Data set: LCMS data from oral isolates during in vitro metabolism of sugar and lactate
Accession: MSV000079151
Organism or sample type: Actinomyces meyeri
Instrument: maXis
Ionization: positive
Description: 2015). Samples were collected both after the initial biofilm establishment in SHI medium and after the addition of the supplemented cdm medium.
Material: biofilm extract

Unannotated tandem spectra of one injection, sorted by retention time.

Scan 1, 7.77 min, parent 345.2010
107.9624,10
140.9157,9
175.1482,15
219.1737,45
231.1081,10
303.1981,9
312.8359,10
322.1035,9
325.1841,10
329.1799,9
343.1440,9
343.1877,12
343.2238,29
345.2013,100

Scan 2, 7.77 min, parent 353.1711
140.1395,15
140.9417,15
257.0870,15
263.9514,15
268.0673,15
271.1685,13
306.9098,16
311.2012,14
320.3109,15
322.0585,14
332.0966,18
333.2153,15
351.1664,54
353.1700,100

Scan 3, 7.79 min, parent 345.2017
105.0725,16
119.0877,11
153.0496,13
175.1522,14
176.1109,12
189.1313,13
201.1607,17
219.1763,17
256.2644,13
303.1856,15
332.0604,12
343.1815,14
343.2230,22
345.2028,100

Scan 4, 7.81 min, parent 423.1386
161.1206,12
213.0333,23
215.0270,14
228.0594,20
236.0538,12
242.9403,13
299.1826,13
313.2171,12
331.2142,21
333.9088,13
335.9630,13
337.0473,13
345.0632,13
423.1377,100

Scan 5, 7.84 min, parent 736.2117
400.1569,9
538.4725,10
570.1677,11
572.1488,48
573.1572,20
612.1653,9
614.1601,100
615.1589,53
616.1617,11
632.1772,12
633.1696,10
645.1735,10
658.1882,9
718.1948,8

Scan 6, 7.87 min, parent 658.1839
544.1411,3
557.1619,31
558.1631,12
559.1676,4
614.1811,4
616.1755,100
617.1785,44
618.1805,11

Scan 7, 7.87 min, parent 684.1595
498.1443,11
521.1406,26
522.1376,8
579.1462,9
594.1776,7
612.1818,11
638.1650,23
639.1585,9
654.1694,9
656.1671,100
657.1743,39
658.1758,9
680.4610,8
684.1595,10

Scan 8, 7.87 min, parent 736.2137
347.2157,8
409.1705,7
572.1464,22
573.1457,12
574.1505,7
587.1625,7
594.7339,7
613.1586,10
614.1561,100
615.1633,46
616.1708,17
617.1741,17
632.1609,11
644.0121,9

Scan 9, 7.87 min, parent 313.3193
125.0591,16
131.0903,15
142.1539,16
172.1670,30
199.0733,18
245.1040,18
249.9195,16
269.0913,20
270.1959,14
270.9174,14
279.2537,15
280.1724,15
289.1373,17
313.3198,100

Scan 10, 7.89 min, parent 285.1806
93.0351,15
149.1257,13
182.1061,14
199.1070,14
207.1393,13
209.1003,13
213.0499,16
229.9899,17
244.1110,13
244.9151,13
263.1048,13
283.0914,13
283.2274,22
285.1819,100

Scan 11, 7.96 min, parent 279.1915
98.9762,15
133.0996,13
161.1307,13
177.1027,13
181.0501,22
185.0480,16
213.0790,25
231.1746,16
239.1614,50
240.1688,24
243.1046,15
244.1764,16
256.0587,21
279.1921,100

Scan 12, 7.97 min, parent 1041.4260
267.0125,12
281.1292,11
500.2803,13
614.1700,25
616.1737,100
616.2265,16
617.1754,62
618.1851,25
625.0866,12
688.8517,12
707.2761,15
739.2054,11
805.8676,13
1041.4297,66

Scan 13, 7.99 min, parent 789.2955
171.0634,6
343.1949,6
437.1918,10
557.1600,8
594.4959,6
614.1854,14
615.1797,6
616.1744,100
617.1782,36
618.1749,6
634.1845,6
700.2382,6
739.1726,6
746.1582,6

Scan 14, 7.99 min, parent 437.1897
116.0512,8
149.0261,8
167.0809,8
278.9876,8
293.2090,8
303.1195,9
305.1429,8
326.8907,8
339.4189,9
357.2427,9
374.4050,10
383.0963,9
415.1602,9
437.1925,100

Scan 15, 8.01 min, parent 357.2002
143.0117,26
169.0468,27
212.0672,37
233.1151,23
259.1299,27
295.9963,23
313.1736,24
315.1879,35
323.0555,27
323.2307,47
337.0872,24
346.0744,24
355.1422,40
357.2023,100

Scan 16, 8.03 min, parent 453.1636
173.0778,21
193.9928,16
194.1286,14
229.1215,15
241.9826,14
280.0291,30
282.0299,38
298.0363,53
298.0990,13
300.0358,41
343.1396,13
411.1393,14
425.1259,14
453.1651,100

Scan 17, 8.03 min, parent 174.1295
94.9026,8
116.9319,9
117.0675,7
118.0679,17
130.9946,7
132.0045,14
135.0990,8
149.0528,7
150.0134,14
150.9687,6
155.1073,8
156.9618,7
160.0688,7
174.1308,100

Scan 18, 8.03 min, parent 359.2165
97.9413,15
231.9680,13
237.9532,12
265.0680,13
267.1457,13
273.1086,13
280.1090,13
287.8426,12
289.1677,12
315.0714,12
330.0757,12
349.1118,12
357.1978,28
359.2199,100

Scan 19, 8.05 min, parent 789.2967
437.1905,3
556.1658,3
557.1586,12
558.1700,4
614.1821,13
615.1894,5
616.1755,100
617.1770,46
618.1750,15
619.1852,5

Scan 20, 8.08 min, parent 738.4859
266.2812,7
310.1241,6
383.2444,6
437.1910,100
438.1953,27
439.1978,14
557.1429,6
572.1587,8
600.0310,7
614.1734,6
616.1683,12
617.1706,8
663.6383,7
690.1492,8

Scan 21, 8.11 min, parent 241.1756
117.0417,15
121.0369,15
123.1127,13
161.0928,13
179.0333,15
182.0255,17
188.0953,13
198.1085,17
202.1098,14
203.1377,17
218.1138,18
229.1215,13
232.0923,15
241.1783,100

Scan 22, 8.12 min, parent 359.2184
136.0909,5
200.1023,5
217.1156,5
233.1517,9
280.2089,5
307.0720,5
320.1218,5
329.0207,5
335.0468,5
336.6562,5
339.1905,5
346.0767,6
357.1994,29
359.2191,100

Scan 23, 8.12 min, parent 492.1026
116.0500,35
116.9857,15
118.0688,14
130.0669,14
172.1154,19
200.9478,14
204.0869,100
205.0893,20
206.0816,19
257.3070,17
258.2833,14
485.4966,14
490.2133,15
492.1059,78

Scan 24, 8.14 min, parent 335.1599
151.0348,6
170.9958,5
232.8996,5
266.2033,6
267.2109,5
291.1612,5
316.1994,5
317.0989,5
317.2082,10
319.2304,8
324.1476,5
333.2017,10
333.2365,11
335.1602,100

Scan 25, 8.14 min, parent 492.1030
148.0258,15
157.1040,18
162.0414,16
172.1175,24
204.0882,100
205.0861,25
206.0844,21
249.1259,20
258.2754,40
275.0724,15
298.1266,14
299.1412,15
341.2364,14
492.1045,85

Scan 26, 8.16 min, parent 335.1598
111.0824,6
113.0607,6
116.0020,8
192.9880,7
193.0599,6
199.1495,6
257.1894,17
258.1924,6
271.2034,9
275.1969,8
295.9898,8
317.2136,8
333.1960,8
335.1614,100

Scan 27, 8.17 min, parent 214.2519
98.9810,14
119.0897,13
123.1150,10
125.9868,10
166.9807,11
177.1637,9
178.0947,11
182.0955,11
191.0961,9
193.0212,12
193.9985,11
199.1100,14
207.0593,12
214.2520,100

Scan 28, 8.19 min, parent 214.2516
95.0850,8
103.0565,11
131.9303,8
133.9265,8
142.0259,11
148.1141,9
162.0390,9
163.0844,10
166.9843,9
168.9797,9
174.9903,9
191.1070,9
199.0959,8
214.2509,100

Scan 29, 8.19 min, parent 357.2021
105.0746,10
132.0812,9
177.1292,11
178.0867,11
187.1494,10
262.1955,10
271.1259,9
301.1778,9
317.9076,9
337.0656,10
337.1277,11
355.1892,12
355.2634,12
357.2029,100

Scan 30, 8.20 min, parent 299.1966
138.9429,33
153.0693,33
155.0851,33
157.1008,44
172.0854,36
173.0961,33
199.0566,39
199.9280,34
223.1469,48
241.1816,38
254.1718,33
257.2410,100
281.1794,34
282.2736,34

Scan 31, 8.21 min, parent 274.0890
96.0802,41
97.0849,6
124.1122,6
138.1270,6
139.1352,100
140.1419,56
141.1476,9
150.0921,5
160.1082,6
161.1163,7
172.1153,11
195.1007,5
244.0791,6
274.0890,29

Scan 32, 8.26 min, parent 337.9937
125.0197,45
135.0111,10
139.0361,65
140.0443,38
221.9489,16
223.9485,10
259.0019,12
283.2067,14
292.1298,11
319.2245,14
336.1613,13
336.2220,18
336.2499,15
337.9949,100

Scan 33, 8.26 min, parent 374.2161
116.0544,20
159.1285,11
162.9979,11
165.0011,11
188.9697,10
204.1001,11
296.1677,12
323.1593,11
328.0072,11
330.0288,11
337.0764,12
340.0022,12
372.2940,12
374.2176,100

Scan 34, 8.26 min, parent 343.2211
119.0483,11
137.9639,13
139.0390,16
141.0480,12
174.0962,11
176.1161,14
236.9688,11
257.2177,14
276.1396,11
299.1920,11
303.1543,12
319.1470,12
341.2065,100
343.2204,50

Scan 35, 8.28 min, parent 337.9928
109.0986,13
125.0177,14
139.0349,43
140.0398,10
142.1326,11
154.9463,10
173.1312,11
211.0763,11
221.1507,12
221.9526,17
233.9851,13
283.2086,11
319.2272,15
337.9936,100

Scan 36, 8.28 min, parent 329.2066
96.0870,12
187.9971,10
192.0518,10
214.0679,10
227.1227,15
255.9999,12
268.2171,12
271.2405,12
287.2892,13
301.1824,14
305.1292,14
327.1925,16
327.2940,14
329.2065,100

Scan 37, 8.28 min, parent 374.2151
107.0853,11
109.1007,11
115.0693,11
116.0528,14
151.1033,12
172.1162,28
230.1017,11
247.0897,11
265.1134,12
312.1920,11
331.2135,17
338.9978,11
344.4054,11
374.2164,100

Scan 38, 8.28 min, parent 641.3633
117.0568,18
123.0774,15
216.1432,14
270.0226,16
311.0993,14
325.9452,15
329.2052,15
354.2249,14
357.2015,18
382.3567,14
455.0016,16
464.9423,15
509.3979,16
641.3608,100

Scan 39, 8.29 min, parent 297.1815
100.0765,12
116.0534,16
155.0850,14
171.0843,11
173.0985,13
195.1115,13
197.1294,12
231.2121,18
249.1838,13
257.2487,23
279.1740,13
281.1893,21
282.2785,100
297.1846,18

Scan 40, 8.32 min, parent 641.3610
130.0647,55
189.0409,55
199.0228,55
215.8887,62
219.1173,58
219.1379,62
325.6793,57
329.2089,100
341.2127,61
342.2112,55
367.0365,60
466.8452,55
498.0926,64
641.3545,69

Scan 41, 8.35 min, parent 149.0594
105.0333,37
106.0356,4
107.0813,3
120.0789,12
122.0946,7
133.0918,5
134.0974,39
135.1043,96
136.1083,9
149.0596,100

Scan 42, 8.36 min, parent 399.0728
105.0344,11
149.0593,34
160.9906,25
179.0017,22
180.0045,5
197.0067,7
215.0199,7
337.9174,6
357.2113,6
366.9909,7
371.0885,7
377.9951,6
389.0920,6
399.0760,100

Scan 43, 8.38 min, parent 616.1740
149.0577,8
300.2918,8
300.9903,5
301.2936,7
303.0884,4
337.1042,14
338.1071,5
498.1534,10
499.1515,4
555.1655,4
557.1626,51
558.1641,29
614.1790,16
616.1723,100

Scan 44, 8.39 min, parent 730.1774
147.9792,5
149.0596,18
160.9897,8
179.0012,5
286.0525,5
327.0502,5
337.1035,6
416.0643,97
417.0665,28
434.0745,100
435.0769,27
438.0607,5
457.0862,5
730.1804,12

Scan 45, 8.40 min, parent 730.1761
149.0600,18
150.0628,11
221.0865,8
337.0990,14
338.1075,15
354.0711,12
371.0753,10
416.0636,98
416.1551,7
417.0675,25
434.0742,100
435.0774,28
626.3905,8
730.1819,8

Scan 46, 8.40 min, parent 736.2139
337.1048,100
338.1027,21
339.1148,25
357.1448,22
417.0630,20
599.1951,24
631.1614,25
632.1691,56
633.1770,27
658.1898,52
659.2010,42
718.2085,43
720.2147,28
736.2111,31

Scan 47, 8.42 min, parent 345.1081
172.1142,20
173.0028,14
177.0152,14
189.0052,15
191.1069,16
195.1170,15
214.1784,15
290.9369,15
293.9420,15
314.1182,14
331.6576,15
343.1279,39
343.2225,38
345.1098,100

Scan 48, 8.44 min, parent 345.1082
105.0316,21
117.0546,12
119.0548,15
136.9238,12
160.1267,12
163.0748,12
172.1127,32
195.0308,12
228.0791,12
341.1320,24
343.1339,23
343.1855,13
343.2208,27
345.1088,100

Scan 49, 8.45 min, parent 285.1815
128.0586,7
171.0790,7
184.8882,9
191.9001,8
197.1600,11
209.1289,8
225.1652,8
226.9966,8
227.1015,7
227.2215,8
231.1442,10
237.1556,7
269.2348,8
285.1818,100

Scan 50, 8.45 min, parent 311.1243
142.9369,24
155.0701,13
177.1609,13
179.1079,13
219.0082,13
221.9812,16
228.1194,15
231.9104,17
243.0580,15
249.9791,13
295.1683,14
297.1308,13
309.1322,14
311.1248,100

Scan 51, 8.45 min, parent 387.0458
136.9205,56
154.9307,26
172.1158,22
173.1197,23
279.9924,17
305.1070,40
323.1215,17
327.1534,21
341.1263,100
342.1338,18
343.1255,17
359.1459,17
385.0504,27
387.0419,20

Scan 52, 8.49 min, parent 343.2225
163.0742,4
230.8661,3
243.1730,3
272.9706,3
282.0912,3
283.1379,3
305.1084,3
318.1833,3
321.1484,3
326.3026,5
327.3158,3
341.1667,3
341.2068,14
343.2237,100

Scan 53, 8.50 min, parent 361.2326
210.9058,11
213.0326,11
241.1198,11
319.1685,10
321.1841,11
332.0676,13
332.1365,10
341.1961,11
342.6570,12
346.2398,13
349.1996,10
358.2216,10
359.2196,50
361.2336,100

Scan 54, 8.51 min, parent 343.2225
119.0549,4
146.9972,4
156.1377,4
216.9252,3
220.9595,3
230.1198,4
283.0278,6
285.1982,4
291.2699,3
295.1948,5
321.0663,3
323.0914,3
341.2082,18
343.2239,100

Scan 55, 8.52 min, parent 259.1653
133.0642,10
144.0801,11
157.0990,11
194.1453,10
211.9562,11
218.0816,11
221.2229,10
222.9668,14
226.0502,10
227.1107,13
228.1376,11
231.2049,11
257.2433,11
259.1661,100

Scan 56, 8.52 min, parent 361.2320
121.0129,13
176.9332,15
191.9774,15
248.0134,16
285.1781,17
311.9880,16
323.1594,22
333.1964,14
338.2101,14
341.1261,14
342.2129,16
350.1241,18
359.2157,67
361.2366,100

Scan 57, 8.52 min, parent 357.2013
197.0512,13
205.1649,14
215.0912,14
221.0778,17
230.1168,14
259.1655,15
285.8540,14
287.2083,18
295.0557,14
329.0787,14
341.2070,15
355.1871,26
355.2858,16
357.2018,100

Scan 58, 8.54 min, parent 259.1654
119.0831,7
134.9418,5
143.9989,6
145.0588,6
161.0928,5
166.9421,6
180.0761,5
181.0362,5
201.0890,6
201.1341,6
228.9951,5
233.1517,6
235.9528,6
259.1664,100

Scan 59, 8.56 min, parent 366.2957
109.0653,11
144.9270,13
209.1839,14
222.9460,13
295.9554,15
296.1164,16
309.1472,12
317.2159,12
324.0545,12
325.2152,12
331.2646,12
359.2431,15
364.2626,12
366.2978,100

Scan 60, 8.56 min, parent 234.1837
105.0326,22
126.0426,15
128.9877,12
148.0535,13
159.1174,14
160.9085,12
176.9401,14
187.0296,12
196.9758,11
198.1142,18
202.1289,14
204.1286,14
214.1174,13
234.1843,100

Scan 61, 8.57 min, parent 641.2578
187.1494,31
233.9578,36
269.1403,33
285.1646,34
331.1832,31
337.1009,100
339.1896,43
343.1250,58
366.2973,61
382.2556,36
432.1843,32
486.9670,42
519.0512,41
641.2550,44

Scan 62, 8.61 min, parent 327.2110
163.1071,7
184.0179,9
193.1012,7
211.1525,9
247.0833,8
259.1672,10
265.1003,7
277.0364,7
285.1914,8
285.2788,9
298.0921,16
306.1415,7
325.1971,11
327.2123,100

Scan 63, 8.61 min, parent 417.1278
118.0450,5
172.1122,11
212.0347,100
213.0371,6
214.0279,12
228.0827,9
255.0010,5
337.1113,7
355.1279,5
359.2203,9
373.1311,6
391.1426,6
392.1473,6
417.1327,43

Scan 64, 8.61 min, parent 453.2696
127.1083,11
184.0719,16
192.0352,11
221.1428,11
255.0550,11
290.0415,11
309.8543,14
313.2019,12
359.2429,15
420.1733,12
421.2488,62
422.2462,17
435.0768,11
453.2715,100

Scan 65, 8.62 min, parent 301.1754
93.0658,13
102.9454,12
161.0549,12
163.1071,13
163.9750,12
165.9817,14
169.0365,13
185.1280,13
245.1912,13
267.2173,18
285.2225,15
299.1649,20
299.1994,38
301.1753,100

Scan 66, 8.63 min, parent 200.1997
114.0893,4
119.9642,4
146.9585,4
147.0767,4
156.0842,4
164.0260,4
165.0853,7
170.1224,4
171.0114,4
177.0849,7
178.0866,4
179.1239,4
186.0880,7
200.2003,100

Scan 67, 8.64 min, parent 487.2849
120.0798,7
156.0381,10
166.0868,7
189.0408,7
211.9851,6
280.1556,6
285.0301,7
312.8920,6
317.1484,7
324.0865,8
392.9281,6
395.0494,6
470.1880,6
487.2881,100

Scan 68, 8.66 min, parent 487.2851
173.0771,8
176.9861,6
187.0649,6
285.2385,6
316.0896,7
318.6707,5
350.2283,5
371.9714,7
382.2554,6
389.0401,7
424.1457,5
427.2253,5
440.1978,7
487.2877,100

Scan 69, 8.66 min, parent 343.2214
105.0296,9
130.0760,9
156.0332,9
212.9541,11
250.1586,9
285.1679,11
300.1608,11
310.2819,11
325.2269,10
326.3040,43
327.2507,9
327.3060,20
341.2028,47
343.2229,100

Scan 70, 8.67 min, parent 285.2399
124.0227,51
155.0949,41
161.1306,36
185.1021,36
187.1112,38
191.1702,36
224.0370,37
225.0416,37
252.0855,37
257.0169,58
257.2241,67
258.0208,100
267.1685,47
283.1666,55

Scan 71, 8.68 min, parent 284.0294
124.0203,7
147.0840,6
197.1356,6
213.0760,6
224.0383,17
224.1153,6
244.1359,7
252.1329,7
257.0205,19
260.0098,6
267.2010,9
267.8325,6
271.1486,6
284.0294,100

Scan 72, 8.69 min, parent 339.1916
107.0977,23
126.0269,20
156.9992,21
177.1264,20
226.9756,21
280.9490,22
296.2018,22
299.1703,26
303.2302,26
337.1038,75
337.1804,28
337.2313,22
337.2713,20
339.1877,100

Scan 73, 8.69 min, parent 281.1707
97.0629,54
124.0205,100
137.1330,59
149.0965,55
167.0552,57
197.1349,58
215.1816,63
233.1395,57
234.9663,56
248.0446,73
255.2076,59
257.0206,85
260.0791,56
281.1747,85

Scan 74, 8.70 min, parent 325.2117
101.9522,11
105.0724,16
163.0715,13
169.1012,10
172.1131,12
183.1172,11
259.0306,10
269.1368,17
282.1578,11
297.2611,11
305.2542,12
314.1676,12
323.1915,12
325.2124,100

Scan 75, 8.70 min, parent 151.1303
120.0799,10
121.0838,4
132.0042,3
134.0961,25
135.1039,100
136.1066,10
151.1309,15

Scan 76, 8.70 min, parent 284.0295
121.0632,8
124.0221,8
133.1031,7
140.1158,9
149.0188,7
159.1172,7
195.0336,7
201.1792,7
209.0369,9
219.1997,7
224.0427,14
229.1560,7
257.0183,15
284.0314,100

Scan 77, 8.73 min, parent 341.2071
149.0941,9
164.9857,9
165.1238,9
221.1102,9
282.2804,31
283.2826,11
303.2279,15
304.2306,14
307.2707,9
321.2386,11
326.3049,100
339.1916,21
339.2455,11
341.2089,91

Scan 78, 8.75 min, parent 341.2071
111.0822,7
179.0386,9
195.1169,7
228.0051,7
255.2299,15
281.1958,7
282.2783,28
301.2132,8
321.2479,12
324.2812,11
326.3037,39
330.2310,8
339.1901,25
341.2083,100

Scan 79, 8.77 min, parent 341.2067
128.0772,5
224.1063,4
255.2459,5
257.2236,4
275.2340,4
282.2780,9
285.1779,4
309.1470,6
321.1161,5
323.2184,4
324.2990,7
326.3024,8
339.1941,5
341.2073,100

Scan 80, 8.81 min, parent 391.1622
136.9373,18
149.0232,24
199.0115,17
204.0906,15
263.1662,15
277.1392,15
283.0813,15
308.0109,15
329.2122,15
339.9985,17
351.9698,17
360.0033,17
389.1657,15
391.1654,100

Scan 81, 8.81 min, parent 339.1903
111.0823,23
133.0825,23
137.0980,22
150.0239,26
169.1297,28
297.1480,28
300.9164,23
301.2203,28
321.2454,25
329.1905,30
337.1009,69
337.1755,93
337.2450,36
339.1874,100

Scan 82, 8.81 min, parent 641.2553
102.0648,48
139.1352,45
202.9615,43
221.1369,95
235.7883,47
309.1716,42
341.2104,69
343.2263,59
369.2474,44
412.1597,96
430.1785,52
452.2759,49
632.3022,46
641.2572,100

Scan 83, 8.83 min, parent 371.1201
142.0139,20
161.0018,19
166.0176,23
169.9849,22
172.1157,25
263.1468,19
278.8680,20
308.7518,20
328.9980,22
329.2066,44
329.9954,30
331.9477,22
348.9962,32
371.1220,100

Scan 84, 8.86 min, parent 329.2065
116.0513,9
143.0832,10
189.0929,10
191.1455,9
224.0415,8
233.0879,18
253.2118,9
289.1530,44
290.1530,20
305.1013,9
310.0421,15
322.6623,9
327.1931,25
329.2049,100

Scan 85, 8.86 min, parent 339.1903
150.0142,19
193.9873,19
212.1243,22
233.0241,19
245.2037,21
277.9184,19
288.2209,23
296.0600,19
324.2900,28
326.1033,23
329.1761,19
337.0992,67
337.1759,47
339.1903,100

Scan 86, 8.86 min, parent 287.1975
142.0733,19
168.0935,19
171.0791,23
177.0276,26
182.1061,20
205.0509,20
209.1349,22
213.1202,29
233.0880,100
243.2109,27
244.0800,26
261.2194,25
269.1913,44
287.1979,70

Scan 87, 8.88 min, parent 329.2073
176.0369,5
233.0939,5
243.9463,6
247.0677,5
256.2707,5
262.0342,5
288.0419,5
288.1939,7
289.1529,100
290.1582,18
295.1685,5
301.7560,5
307.1604,8
329.2089,26

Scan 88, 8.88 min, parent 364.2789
195.1032,13
296.0650,21
297.0966,13
301.9220,15
307.1628,18
319.0795,16
323.2005,21
324.1691,13
325.2142,19
356.0777,15
361.2337,19
362.2296,16
362.2838,18
364.2822,100

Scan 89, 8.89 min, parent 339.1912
123.1173,24
126.0604,22
129.0182,22
134.0163,23
141.0007,25
176.0132,23
275.1186,27
296.0630,24
299.1653,38
300.1092,23
304.1323,31
337.1029,70
337.1797,36
339.1914,100

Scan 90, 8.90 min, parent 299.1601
131.0470,8
131.0835,8
156.1376,9
187.1167,8
217.1479,10
227.1419,8
241.1505,9
243.1015,8
245.1538,8
273.2106,8
278.0563,15
281.1859,10
282.1993,9
299.1614,100

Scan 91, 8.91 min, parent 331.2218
116.0534,20
126.9812,11
139.1352,13
172.1155,35
177.0258,11
204.0842,15
210.9115,14
228.0842,39
278.0477,14
289.1513,100
290.1542,23
296.1197,12
329.2082,22
331.2258,19
